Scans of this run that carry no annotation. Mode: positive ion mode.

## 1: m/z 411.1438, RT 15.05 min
59.056 114,
69.072 171,
86.094 402,
86.116 180,
95.081 265,
103.072 163,
108.039 226,
126.057 92,
161.124 172,
165.041 222,
178.123 111,
180.083 189,
184.121 144,
196.110 97,
209.079 225,
209.162 155,
209.990 116,
216.143 149,
221.048 133,
225.125 103,
241.970 154,
251.128 119,
267.025 97,
275.101 114,
304.070 139,
311.156 213,
318.256 121,
329.297 167,
343.088 100,
343.192 999,
344.188 129,
344.220 97,
345.181 168,
352.136 130,
353.184 129,
369.248 203

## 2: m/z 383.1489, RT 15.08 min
57.068 421,
59.051 670,
74.093 585,
84.073 469,
89.059 660,
98.973 568,
99.043 572,
109.103 571,
111.045 664,
119.085 882,
130.068 484,
137.126 632,
155.075 773,
161.136 668,
169.082 477,
179.036 715,
182.115 866,
185.015 456,
190.044 564,
191.066 623,
193.159 469,
199.034 628,
204.984 595,
216.062 802,
219.096 441,
222.015 986,
225.085 448,
235.129 754,
239.056 477,
260.081 486,
279.153 500,
313.045 999,
318.091 945,
326.750 565,
338.196 416,
367.325 620

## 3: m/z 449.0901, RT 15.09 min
59.057 510,
71.055 455,
83.083 715,
86.097 443,
90.062 737,
99.043 509,
115.044 794,
119.022 443,
131.071 334,
139.110 341,
139.166 364,
145.103 897,
189.032 597,
201.153 914,
208.101 454,
214.916 860,
234.101 501,
267.075 378,
303.753 350,
307.231 453,
316.870 839,
329.178 687,
339.270 425,
344.067 524,
347.189 422,
351.090 318,
369.664 999,
370.174 403,
373.310 389,
375.214 364,
376.225 478,
377.215 718,
379.126 859,
387.299 470,
430.201 466,
431.318 765

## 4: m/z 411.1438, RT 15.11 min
71.086 113,
83.083 181,
97.041 94,
104.107 214,
105.006 123,
111.003 83,
123.039 177,
123.114 144,
125.093 112,
137.095 117,
163.012 89,
165.160 114,
181.027 107,
184.071 89,
212.981 87,
215.098 160,
237.142 215,
239.130 198,
239.166 97,
240.927 126,
241.181 115,
241.232 79,
269.106 92,
279.170 104,
286.886 85,
301.140 120,
303.207 78,
309.171 88,
322.274 97,
333.192 91,
339.090 82,
343.193 999,
343.303 87,
344.200 175,
352.365 97,
407.314 83

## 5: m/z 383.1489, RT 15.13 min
57.032 736,
74.097 427,
80.948 702,
81.073 893,
84.078 863,
84.097 389,
87.078 781,
109.063 427,
111.080 645,
113.055 994,
113.078 390,
117.091 690,
135.052 666,
140.071 434,
141.095 421,
149.092 847,
152.940 364,
154.979 552,
157.096 370,
175.100 409,
184.071 538,
192.140 487,
215.134 443,
216.876 585,
226.134 525,
230.039 474,
233.872 530,
234.229 478,
267.140 999,
279.094 369,
300.909 527,
301.826 516,
313.285 445,
317.009 390,
324.110 393,
339.653 588

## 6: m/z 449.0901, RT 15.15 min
57.032 643,
57.068 547,
60.053 372,
69.066 422,
83.089 265,
86.095 615,
109.100 999,
123.115 343,
138.090 295,
159.127 405,
167.094 505,
177.108 309,
185.086 532,
210.112 283,
213.112 287,
247.932 335,
252.988 368,
261.878 352,
263.960 465,
266.120 339,
275.066 402,
278.953 296,
279.194 452,
285.964 311,
315.176 397,
321.250 261,
344.820 275,
347.254 497,
350.910 459,
351.756 271,
359.135 570,
361.302 382,
367.209 390,
393.184 274,
394.876 370,
446.963 322

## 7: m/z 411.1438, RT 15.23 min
57.032 75,
57.067 120,
86.098 169,
99.084 103,
119.081 91,
123.072 81,
123.111 82,
137.128 75,
140.077 82,
149.134 109,
163.014 82,
173.073 99,
194.943 128,
194.979 81,
207.102 89,
223.036 78,
252.947 87,
254.108 80,
261.123 121,
263.156 80,
265.839 105,
275.117 103,
295.202 187,
301.896 114,
311.173 341,
329.217 93,
339.092 107,
343.194 999,
344.196 263,
351.105 96,
352.087 78,
360.137 81,
369.221 216,
371.087 76,
372.019 76,
400.824 94

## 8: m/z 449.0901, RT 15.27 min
55.056 397,
57.032 405,
57.077 491,
71.086 536,
73.063 999,
132.097 705,
133.086 962,
135.113 315,
139.083 520,
141.123 329,
156.880 670,
165.061 398,
175.144 404,
179.101 365,
207.038 418,
207.068 420,
207.100 434,
241.146 377,
261.195 370,
306.281 326,
312.838 326,
324.937 285,
330.959 377,
334.827 428,
359.250 453,
361.322 332,
361.794 466,
361.835 307,
370.137 444,
372.877 278,
373.811 403,
388.238 381,
404.279 531,
413.276 371,
430.225 414,
431.244 311

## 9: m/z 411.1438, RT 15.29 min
55.054 102,
60.077 71,
86.101 56,
94.064 96,
127.000 112,
137.097 77,
137.124 56,
162.990 208,
163.073 58,
166.058 59,
182.065 70,
184.066 66,
188.066 62,
201.012 106,
210.887 69,
226.969 56,
237.088 59,
239.081 102,
252.962 64,
265.053 91,
266.912 67,
267.064 77,
293.005 89,
312.080 57,
325.124 103,
329.101 84,
336.117 87,
343.192 999,
344.190 197,
352.972 104,
353.030 60,
353.183 88,
370.202 93,
371.211 65,
375.323 72,
377.171 71

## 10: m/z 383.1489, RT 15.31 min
57.069 741,
59.059 999,
81.067 726,
81.092 352,
95.085 585,
107.084 388,
110.071 485,
113.128 403,
119.078 402,
122.105 440,
150.984 463,
161.095 419,
162.073 397,
163.080 618,
185.039 423,
187.061 364,
218.914 472,
235.953 360,
239.078 520,
250.096 343,
255.110 572,
261.014 480,
264.985 448,
266.968 620,
280.047 358,
280.098 551,
282.819 366,
290.888 364,
294.172 353,
324.334 394,
324.867 772,
326.198 473,
339.082 433,
339.206 455,
341.259 370,
367.226 524

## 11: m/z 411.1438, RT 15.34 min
59.062 116,
65.042 112,
86.093 276,
95.015 166,
95.088 108,
97.097 90,
111.076 86,
119.013 132,
119.080 144,
137.099 276,
140.069 134,
149.126 233,
163.139 88,
181.122 103,
187.033 90,
209.155 100,
211.092 147,
221.181 127,
224.047 108,
239.087 111,
276.948 139,
294.125 107,
295.197 170,
301.143 95,
302.913 99,
310.829 104,
323.852 124,
327.204 117,
337.108 153,
343.191 999,
343.300 108,
344.197 435,
353.180 175,
357.902 102,
367.181 123,
370.242 135

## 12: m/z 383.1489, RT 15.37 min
59.046 937,
60.079 533,
81.067 370,
82.940 694,
100.043 412,
107.057 627,
109.098 376,
111.070 376,
113.054 678,
115.069 353,
121.099 396,
123.083 403,
133.103 388,
147.082 368,
151.073 660,
161.020 560,
182.085 603,
197.077 457,
220.883 513,
225.088 425,
226.035 758,
227.909 999,
229.034 352,
230.896 617,
236.125 397,
238.087 490,
267.120 398,
271.021 450,
275.190 387,
278.828 498,
281.129 718,
292.794 380,
307.136 465,
326.927 372,
327.150 523,
343.199 906

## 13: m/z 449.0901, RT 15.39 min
69.034 494,
81.030 597,
89.056 683,
95.083 598,
107.080 586,
133.099 396,
168.046 472,
204.009 390,
205.082 788,
219.125 610,
229.011 603,
233.068 465,
238.855 551,
247.137 383,
272.045 513,
276.027 618,
280.193 370,
280.972 559,
291.923 398,
301.210 501,
303.139 677,
309.065 459,
319.241 773,
325.812 999,
326.291 612,
344.184 557,
344.802 468,
349.221 398,
353.245 440,
367.108 536,
369.282 552,
369.320 505,
391.293 693,
403.267 559,
415.340 424,
431.317 517

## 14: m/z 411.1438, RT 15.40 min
86.100 121,
95.082 128,
105.000 92,
107.085 85,
109.027 112,
123.083 119,
123.108 88,
124.991 94,
144.074 200,
147.113 174,
149.107 86,
151.101 90,
151.150 121,
153.085 98,
155.103 91,
162.941 76,
163.012 109,
182.895 87,
184.071 179,
191.177 90,
196.998 156,
198.958 103,
209.170 96,
215.996 82,
230.037 84,
233.178 83,
276.190 102,
286.254 90,
287.034 82,
295.192 167,
306.171 104,
343.195 999,
344.196 103,
352.158 94,
353.204 79,
392.813 133

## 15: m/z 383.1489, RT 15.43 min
59.053 866,
73.062 494,
83.087 540,
84.080 625,
97.095 574,
99.043 665,
100.117 675,
111.046 635,
121.061 803,
123.107 527,
135.051 544,
153.086 416,
161.126 399,
163.149 409,
164.875 401,
167.066 424,
173.947 531,
175.860 999,
191.084 519,
191.191 394,
195.001 668,
203.099 402,
209.115 658,
226.863 475,
234.916 586,
237.109 483,
261.027 486,
265.872 542,
277.992 397,
278.992 460,
295.148 629,
295.197 401,
297.075 518,
299.182 408,
343.196 396,
366.206 410

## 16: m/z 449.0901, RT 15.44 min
70.071 455,
86.096 867,
109.100 579,
117.087 999,
127.085 565,
133.085 368,
148.049 471,
157.955 596,
159.115 346,
181.024 388,
184.069 436,
196.077 493,
201.089 405,
207.123 429,
221.188 422,
232.082 363,
263.117 413,
268.986 352,
285.193 378,
288.316 378,
305.198 340,
308.837 395,
311.177 377,
312.153 378,
320.810 371,
322.960 379,
323.144 377,
335.098 458,
343.104 469,
346.258 458,
373.244 429,
374.263 442,
374.431 591,
389.784 498,
395.324 338,
412.709 526

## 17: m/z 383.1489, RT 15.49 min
57.068 422,
59.049 974,
95.083 999,
97.061 837,
104.110 549,
109.068 482,
109.101 570,
139.119 454,
141.090 486,
149.090 894,
156.098 479,
169.034 854,
169.076 653,
184.075 641,
216.096 645,
227.174 434,
229.997 817,
246.945 652,
251.117 470,
254.861 786,
256.132 452,
266.840 487,
267.124 562,
268.050 418,
271.098 410,
292.156 674,
307.143 521,
309.087 924,
321.940 477,
323.221 575,
327.128 686,
334.879 471,
336.219 427,
365.159 554,
365.207 795,
366.285 687

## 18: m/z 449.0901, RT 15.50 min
83.089 383,
84.040 392,
85.059 514,
86.096 655,
95.080 651,
109.101 617,
123.075 676,
131.061 452,
137.023 999,
158.970 450,
159.940 406,
165.049 980,
175.149 523,
177.103 840,
183.057 901,
184.071 411,
185.073 385,
203.085 545,
208.031 447,
223.958 423,
251.155 366,
254.098 554,
269.016 533,
276.192 469,
286.246 535,
293.135 634,
307.169 448,
313.291 534,
322.900 468,
327.220 544,
331.826 431,
380.104 672,
391.158 670,
393.215 362,
430.155 365,
431.344 554

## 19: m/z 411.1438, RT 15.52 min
67.050 85,
86.092 340,
105.105 151,
109.097 124,
124.085 137,
154.087 149,
162.945 98,
163.010 79,
166.975 146,
176.999 130,
181.028 140,
184.067 102,
185.151 98,
193.071 111,
194.888 90,
194.996 123,
198.029 92,
205.053 85,
217.197 87,
224.871 117,
237.105 159,
241.090 178,
264.904 111,
279.127 81,
284.096 116,
287.231 90,
290.924 101,
292.145 153,
293.064 141,
332.788 138,
343.193 999,
343.950 79,
344.195 327,
344.247 117,
351.148 86,
366.026 91

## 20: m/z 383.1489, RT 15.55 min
59.052 683,
67.053 544,
81.068 935,
81.086 427,
84.077 514,
85.100 586,
93.068 431,
95.087 429,
104.104 433,
111.118 355,
112.048 603,
119.091 411,
130.157 676,
141.122 366,
155.065 337,
165.090 407,
167.059 611,
191.177 999,
203.139 395,
215.922 566,
220.062 335,
240.096 733,
241.002 355,
241.046 426,
251.111 485,
255.046 338,
262.849 522,
271.090 404,
288.118 351,
290.910 371,
292.146 347,
302.848 509,
311.111 481,
321.151 381,
323.132 382,
343.179 384

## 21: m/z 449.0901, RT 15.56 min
60.046 519,
69.065 274,
90.974 620,
104.105 999,
112.080 430,
113.090 258,
119.924 495,
121.098 294,
123.039 614,
133.099 302,
136.084 344,
153.120 671,
184.072 380,
197.108 279,
223.086 300,
250.102 413,
260.051 269,
277.169 296,
280.094 301,
280.144 394,
311.168 391,
315.710 253,
327.225 317,
333.119 328,
336.085 254,
341.300 250,
342.012 299,
347.226 236,
349.184 399,
359.189 437,
371.076 241,
389.294 334,
391.227 303,
391.283 301,
403.745 242,
432.145 317

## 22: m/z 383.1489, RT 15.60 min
55.013 483,
59.050 364,
69.067 506,
89.062 803,
97.097 378,
104.105 553,
109.099 326,
145.095 633,
164.079 364,
165.087 565,
179.139 420,
191.104 999,
191.138 351,
193.088 892,
197.114 454,
200.058 321,
202.993 410,
211.860 335,
229.873 428,
235.086 489,
243.941 413,
253.167 378,
262.067 456,
264.146 512,
265.865 476,
269.098 425,
273.248 345,
278.827 428,
282.125 601,
282.826 407,
284.010 452,
309.063 324,
312.057 347,
322.315 390,
327.155 432,
366.172 386

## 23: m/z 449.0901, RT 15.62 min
55.052 471,
83.087 999,
91.057 418,
95.098 345,
111.077 377,
115.089 524,
123.077 790,
129.095 532,
133.057 363,
139.072 461,
160.117 339,
170.164 348,
185.077 430,
192.111 401,
203.106 572,
209.116 345,
211.093 626,
253.837 370,
291.134 354,
298.179 342,
303.211 339,
312.737 359,
322.069 499,
335.245 379,
339.283 428,
349.881 387,
351.085 402,
355.185 394,
361.052 434,
366.922 398,
377.196 928,
384.024 483,
385.111 385,
385.353 383,
390.034 420,
391.267 354

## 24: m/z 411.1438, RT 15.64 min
81.029 217,
104.105 661,
111.116 214,
119.081 392,
120.091 233,
136.925 205,
137.018 237,
139.987 213,
140.063 248,
148.004 300,
151.109 185,
155.031 237,
165.049 178,
165.086 338,
181.030 163,
198.025 174,
203.049 196,
209.022 288,
218.079 206,
221.214 224,
237.041 172,
238.061 179,
239.243 182,
280.045 209,
290.835 178,
291.010 307,
293.164 312,
312.814 202,
328.078 256,
336.726 446,
343.193 999,
344.237 274,
351.165 212,
371.287 165,
393.257 163,
393.339 295

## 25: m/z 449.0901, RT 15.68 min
89.059 435,
104.105 427,
109.104 788,
121.101 603,
123.040 742,
123.076 999,
124.114 527,
133.085 533,
137.054 372,
142.088 435,
147.061 432,
160.029 705,
173.134 342,
181.037 430,
274.123 355,
291.205 383,
297.243 370,
300.097 338,
304.809 376,
308.112 363,
309.171 385,
327.240 330,
328.203 774,
339.096 340,
343.180 491,
346.133 838,
347.248 332,
358.141 477,
359.174 415,
381.668 575,
397.302 462,
409.303 541,
413.191 350,
414.150 495,
432.377 365,
442.515 792

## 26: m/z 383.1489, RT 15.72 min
57.069 768,
69.069 720,
79.053 575,
85.102 484,
87.077 290,
92.061 290,
97.061 314,
97.099 472,
98.064 341,
104.102 999,
109.057 337,
109.098 792,
118.093 300,
123.123 272,
151.108 401,
157.103 292,
171.146 606,
184.077 366,
189.150 415,
200.026 330,
220.214 789,
231.094 389,
237.993 449,
245.194 312,
246.914 311,
254.817 409,
261.863 320,
273.254 291,
292.125 639,
306.885 280,
309.028 290,
325.175 309,
342.081 345,
343.181 696,
343.235 327,
360.149 355

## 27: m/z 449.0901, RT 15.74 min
59.048 999,
104.109 461,
121.097 422,
124.994 521,
129.016 530,
133.085 570,
153.091 640,
184.084 903,
207.137 579,
226.999 459,
230.941 668,
254.113 596,
262.125 473,
266.933 456,
291.093 551,
295.188 405,
296.128 686,
298.810 409,
317.887 490,
321.054 518,
322.098 443,
329.879 412,
334.200 622,
339.035 668,
341.298 588,
347.123 918,
367.099 780,
368.260 451,
369.278 649,
390.167 578,
394.207 459,
408.119 560,
415.338 642,
418.239 472,
419.217 393,
434.834 652

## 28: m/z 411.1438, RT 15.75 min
86.093 210,
95.087 158,
104.104 327,
104.140 107,
130.153 136,
141.086 173,
151.116 98,
177.112 149,
181.122 100,
184.071 141,
188.142 103,
199.066 240,
199.104 109,
217.023 98,
221.953 99,
230.000 85,
235.165 104,
246.174 100,
267.234 149,
276.899 91,
277.168 84,
278.054 91,
280.069 132,
287.221 125,
287.265 121,
295.189 101,
298.132 90,
311.223 97,
311.310 85,
319.287 103,
329.241 90,
343.194 999,
344.194 119,
344.250 109,
382.951 210,
394.258 102

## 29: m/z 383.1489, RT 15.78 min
57.069 648,
77.038 631,
91.052 384,
99.040 358,
104.103 804,
121.063 475,
143.083 336,
154.043 387,
160.067 876,
162.075 546,
166.063 512,
172.994 454,
175.022 569,
175.102 670,
184.069 999,
190.132 399,
195.136 594,
198.040 430,
201.038 456,
202.091 535,
227.174 347,
234.870 501,
240.084 418,
248.006 362,
273.182 535,
275.107 495,
275.167 336,
289.055 368,
290.883 553,
296.155 491,
302.185 536,
309.182 476,
323.083 337,
344.229 367,
347.208 488,
364.142 362

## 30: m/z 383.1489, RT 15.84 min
59.059 446,
68.057 700,
71.086 855,
97.063 999,
107.083 824,
109.065 432,
114.065 455,
115.068 490,
121.066 691,
121.087 440,
123.084 439,
143.011 629,
149.047 682,
154.997 605,
162.946 525,
169.104 821,
179.115 469,
181.078 672,
184.070 619,
193.193 553,
196.972 577,
197.133 438,
220.990 666,
221.113 883,
225.081 560,
229.153 633,
237.085 512,
278.070 459,
283.148 821,
295.080 586,
298.891 545,
323.070 614,
323.159 765,
324.316 505,
333.122 507,
365.168 529

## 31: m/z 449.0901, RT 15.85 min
57.070 343,
83.087 651,
88.049 338,
101.061 999,
104.103 524,
112.015 685,
133.093 459,
151.152 410,
177.110 235,
195.096 456,
203.018 374,
203.041 236,
282.035 302,
291.204 281,
298.974 242,
301.820 231,
301.865 233,
305.131 240,
305.239 411,
341.296 401,
350.780 267,
352.797 264,
352.995 257,
356.846 300,
359.163 654,
369.041 341,
375.244 233,
389.820 290,
408.300 395,
409.161 277,
409.199 326,
411.796 303,
415.351 284,
416.180 256,
417.217 231,
432.165 278

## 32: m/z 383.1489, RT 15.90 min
57.072 549,
59.050 622,
85.099 549,
93.069 323,
95.043 558,
104.108 999,
109.102 339,
123.081 623,
123.112 685,
130.161 501,
139.068 350,
140.059 352,
153.061 348,
159.118 293,
163.068 330,
164.111 300,
178.926 271,
192.996 296,
200.984 367,
211.048 323,
219.219 292,
220.908 297,
231.134 347,
235.164 825,
253.066 261,
257.136 321,
266.102 310,
283.840 279,
287.123 319,
288.094 277,
303.099 290,
315.112 301,
323.919 286,
324.329 382,
343.178 440,
365.164 540

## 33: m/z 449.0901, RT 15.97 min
67.049 532,
82.074 621,
89.062 743,
91.058 438,
93.070 999,
106.047 391,
106.945 909,
167.096 690,
167.134 786,
181.022 381,
198.061 432,
205.112 850,
205.187 749,
206.935 355,
207.148 666,
237.182 379,
260.962 369,
276.917 325,
293.070 902,
310.135 929,
311.147 340,
319.227 436,
322.105 715,
339.153 328,
348.801 332,
361.226 939,
365.260 425,
374.937 390,
375.150 331,
385.823 335,
389.191 366,
403.735 496,
407.189 404,
409.141 460,
411.730 471,
432.812 361

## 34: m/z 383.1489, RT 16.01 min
60.056 775,
69.072 390,
74.095 651,
81.069 986,
89.055 659,
95.080 521,
97.098 574,
104.106 784,
115.069 431,
123.076 999,
123.116 868,
133.094 463,
145.096 385,
149.060 371,
151.073 415,
161.090 400,
162.069 449,
162.943 363,
170.066 398,
175.142 420,
183.030 703,
211.094 592,
241.970 386,
246.182 555,
251.054 369,
251.090 614,
281.086 534,
282.823 553,
283.144 368,
294.839 459,
297.156 527,
297.894 383,
324.217 598,
324.323 521,
355.192 473,
358.382 356

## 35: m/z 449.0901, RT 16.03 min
73.061 905,
73.089 396,
90.067 413,
107.003 656,
131.071 599,
147.113 415,
151.032 646,
175.066 423,
177.125 389,
178.080 452,
191.065 612,
203.184 616,
219.065 405,
221.133 603,
246.009 451,
247.839 999,
249.038 377,
279.226 654,
291.083 461,
298.301 664,
305.270 640,
306.993 605,
319.161 504,
319.207 735,
328.810 669,
335.163 724,
371.219 460,
377.220 452,
384.269 385,
404.188 386,
407.179 424,
412.973 687,
415.335 894,
415.386 404,
429.858 574,
430.336 621

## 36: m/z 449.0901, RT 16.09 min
64.975 320,
71.050 456,
85.031 304,
85.103 703,
95.085 388,
107.090 536,
110.095 377,
124.031 369,
148.041 502,
179.073 462,
181.086 298,
184.071 686,
185.085 502,
210.105 370,
213.129 329,
237.145 314,
244.094 361,
249.063 480,
261.211 462,
263.204 396,
271.080 287,
279.061 361,
283.258 413,
283.997 292,
291.103 476,
293.175 343,
317.891 322,
318.117 999,
323.102 313,
343.177 439,
343.755 448,
362.252 346,
371.725 313,
408.051 295,
415.331 486,
431.198 325

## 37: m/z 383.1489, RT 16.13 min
59.049 999,
67.054 527,
74.095 514,
86.104 440,
91.057 325,
95.082 319,
109.073 308,
121.063 457,
127.078 499,
130.154 500,
131.045 605,
137.094 314,
152.037 434,
155.982 502,
157.102 587,
166.059 341,
171.098 395,
175.112 301,
177.083 389,
181.022 309,
184.078 655,
191.066 646,
210.069 400,
211.118 523,
226.015 426,
233.903 384,
238.993 526,
249.136 411,
251.083 439,
269.145 369,
278.180 308,
282.894 536,
285.112 432,
295.094 386,
295.152 537,
323.136 339

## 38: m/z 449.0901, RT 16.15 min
80.950 999,
81.067 436,
86.065 404,
101.058 368,
109.094 423,
131.072 433,
133.065 308,
155.092 551,
181.042 475,
184.011 918,
184.049 282,
199.986 333,
201.130 449,
208.049 375,
235.202 330,
236.081 379,
277.132 345,
290.967 375,
299.029 580,
302.922 482,
319.300 478,
342.287 312,
351.846 448,
361.897 305,
362.026 887,
362.084 334,
362.851 330,
365.186 368,
389.043 298,
392.265 464,
404.269 374,
404.312 667,
409.189 640,
413.821 305,
431.022 302,
431.148 782

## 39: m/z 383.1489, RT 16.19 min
55.056 416,
59.047 412,
67.053 338,
95.086 479,
109.098 514,
121.101 998,
123.046 386,
123.086 419,
123.113 344,
126.056 536,
127.071 375,
140.065 492,
140.087 355,
154.997 351,
159.116 399,
160.972 435,
197.071 999,
200.143 479,
200.810 412,
208.853 460,
216.013 406,
225.074 434,
225.115 534,
247.151 787,
265.056 344,
267.130 430,
277.184 381,
278.909 635,
285.888 502,
291.259 497,
299.263 391,
327.665 354,
338.299 353,
341.123 372,
343.189 512,
366.261 347

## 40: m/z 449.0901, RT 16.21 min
57.069 359,
97.096 951,
105.064 445,
109.097 392,
126.100 415,
133.087 635,
168.065 310,
179.106 372,
182.084 416,
214.109 999,
230.877 378,
240.240 353,
255.070 737,
272.946 296,
274.820 590,
278.172 683,
291.164 291,
291.681 371,
303.779 387,
308.922 336,
327.937 296,
343.256 332,
359.174 333,
360.328 313,
363.921 783,
374.912 414,
391.280 730,
409.199 413,
412.141 300,
415.217 476,
415.331 310,
432.170 332,
432.213 314,
432.297 369,
433.261 534,
433.299 296

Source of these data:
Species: Homo sapiens
Mass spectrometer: 6520 Quadrupole Time-of-Flight LC/MS
Preparation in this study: Curcumin incubated with human liver microsomes in vitro; analysed by LC-QTOF MS on an Agilent 6520.
Study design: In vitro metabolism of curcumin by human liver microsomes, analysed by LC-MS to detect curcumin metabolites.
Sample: material: human liver microsomes; setting: in vitro incubation; treatment: curcumin
Study: curcumin metabolite by human liver microsomes in vitro
